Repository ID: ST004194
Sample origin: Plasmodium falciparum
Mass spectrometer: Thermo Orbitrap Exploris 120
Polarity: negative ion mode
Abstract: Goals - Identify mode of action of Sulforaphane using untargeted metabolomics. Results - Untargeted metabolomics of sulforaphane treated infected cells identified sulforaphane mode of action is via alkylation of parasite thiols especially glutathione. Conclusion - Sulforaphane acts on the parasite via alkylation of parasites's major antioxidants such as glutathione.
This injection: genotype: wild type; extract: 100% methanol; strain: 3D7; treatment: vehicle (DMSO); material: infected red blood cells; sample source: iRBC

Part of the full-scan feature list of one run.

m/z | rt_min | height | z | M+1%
741.496 | 9.17 | 2.0e6 | - | -
516.331 | 9.17 | 1.4e6 | 1 | 14
89.024 | 9.19 | 2.9e6 | - | -
91.022 | 9.22 | 1.5e6 | - | -
91.022 | 9.46 | 1.4e6 | 1 | 3
451.329 | 9.51 | 6.2e6 | 1 | 25
677.497 | 9.51 | 1.8e6 | 1 | 41
729.521 | 9.52 | 3.5e6 | 1 | 40
743.537 | 9.52 | 2.2e6 | - | -
513.329 | 9.52 | 2.0e6 | - | -
739.498 | 9.52 | 1.0e6 | - | -
757.552 | 9.52 | 8.7e5 | 1 | 47
116.072 | 9.54 | 2.8e6 | - | -
570.268 | 9.55 | 9.2e5 | 1 | 17
385.234 | 9.58 | 1.8e6 | - | -
116.072 | 9.63 | 4.3e6 | 1 | 4
487.306 | 9.68 | 4.2e6 | 1 | 24
290.088 | 9.68 | 1.6e6 | 1 | 12
744.539 | 9.68 | 9.5e5 | - | -
569.265 | 9.71 | 2.8e6 | - | -
116.929 | 9.71 | 8.2e5 | - | -
177.040 | 9.78 | 2.9e6 | 1 | 6
114.056 | 9.80 | 1.9e6 | 1 | 5
629.377 | 9.80 | 1.1e6 | 1 | 32
253.086 | 9.81 | 2.0e6 | 1 | 8
245.043 | 9.83 | 1.6e6 | 1 | 6
166.054 | 9.89 | 1.5e6 | - | -
575.312 | 9.89 | 8.5e5 | - | -
305.045 | 9.92 | 2.2e6 | 1 | 10
287.052 | 9.97 | 1.4e6 | 1 | 11
116.929 | 10.01 | 9.3e5 | - | -
383.114 | 10.03 | 2.0e6 | 1 | 15
135.030 | 10.04 | 3.6e6 | 1 | 4
325.115 | 10.06 | 2.0e6 | - | -
376.136 | 10.07 | 1.7e6 | 1 | 17
165.019 | 10.09 | 1.2e6 | - | -
180.067 | 10.12 | 3.3e6 | 1 | 9
179.056 | 10.18 | 6.7e6 | 1 | 6
228.099 | 10.20 | 7.6e5 | 1 | 8
245.078 | 10.23 | 8.6e5 | 1 | 9
246.062 | 10.24 | 2.8e6 | 1 | 10
346.056 | 10.30 | 9.2e6 | 1 | 11
91.022 | 10.32 | 1.4e6 | - | -
73.568 | 10.32 | 1.1e6 | - | -
1009.165 | 10.33 | 1.0e6 | 1 | 37
662.102 | 10.38 | 2.7e7 | 1 | 25
540.054 | 10.38 | 8.9e6 | 1 | 16
73.568 | 10.38 | 1.3e6 | - | -
121.041 | 10.39 | 2.8e6 | - | -
993.657 | 10.41 | 2.8e6 | 2 | 85
165.019 | 10.42 | 9.4e5 | - | -
121.041 | 10.48 | 2.8e6 | 1 | 6
488.236 | 10.50 | 1.0e6 | 1 | 23
116.929 | 10.58 | 9.3e5 | - | -
231.099 | 10.59 | 3.8e6 | 1 | 8
471.105 | 10.59 | 2.4e6 | 1 | 15
412.032 | 10.61 | 8.1e5 | 1 | 11
514.325 | 10.64 | 6.1e6 | 1 | 25
245.078 | 10.64 | 1.5e6 | 1 | 9
487.306 | 10.65 | 2.1e6 | 1 | 27
663.086 | 10.65 | 1.1e6 | 1 | 23
569.265 | 10.67 | 1.1e6 | 1 | 31
91.022 | 10.68 | 1.4e6 | - | -
165.019 | 10.70 | 1.6e6 | - | -
195.051 | 10.74 | 1.5e7 | 1 | 6
275.089 | 10.74 | 3.9e6 | 1 | 11
165.040 | 10.77 | 1.8e6 | 1 | 7
385.116 | 10.77 | 1.6e6 | 1 | 12
370.140 | 10.77 | 9.5e5 | - | -
371.137 | 10.79 | 4.2e6 | 1 | 13
249.055 | 10.79 | 9.6e5 | 1 | 9
181.072 | 10.80 | 1.1e7 | 1 | 7
459.263 | 10.80 | 1.5e6 | 1 | 22
473.279 | 10.80 | 1.1e6 | 1 | 25
328.058 | 10.80 | 1.0e6 | - | -
94.981 | 10.86 | 3.0e6 | - | -
305.045 | 10.86 | 1.3e6 | - | -
272.089 | 10.88 | 1.3e6 | - | -
152.535 | 10.88 | 1.1e6 | - | -
920.245 | 10.88 | 7.7e5 | - | -
306.067 | 10.89 | 8.5e5 | - | -
306.076 | 10.92 | 1.2e8 | 1 | 11
613.160 | 10.92 | 9.9e6 | 1 | 24
231.062 | 10.92 | 3.8e6 | - | -
635.143 | 10.92 | 1.6e6 | - | -
188.056 | 10.92 | 9.5e5 | - | -
307.075 | 10.92 | 8.1e5 | - | -
146.046 | 10.97 | 1.0e6 | - | -
96.970 | 10.97 | 1.0e6 | - | -
261.073 | 11.00 | 2.8e7 | 1 | 10
796.227 | 11.00 | 9.7e5 | 1 | 29
489.143 | 11.02 | 1.2e6 | 1 | 19
182.059 | 11.03 | 1.8e6 | 1 | 7
96.970 | 11.08 | 6.7e6 | - | -
118.051 | 11.08 | 1.7e6 | 1 | 4
217.030 | 11.08 | 1.7e6 | - | -
244.059 | 11.09 | 3.0e6 | 1 | 6
182.059 | 11.09 | 2.1e6 | 1 | 6
168.043 | 11.09 | 1.3e6 | - | -
78.959 | 11.09 | 1.1e6 | - | -
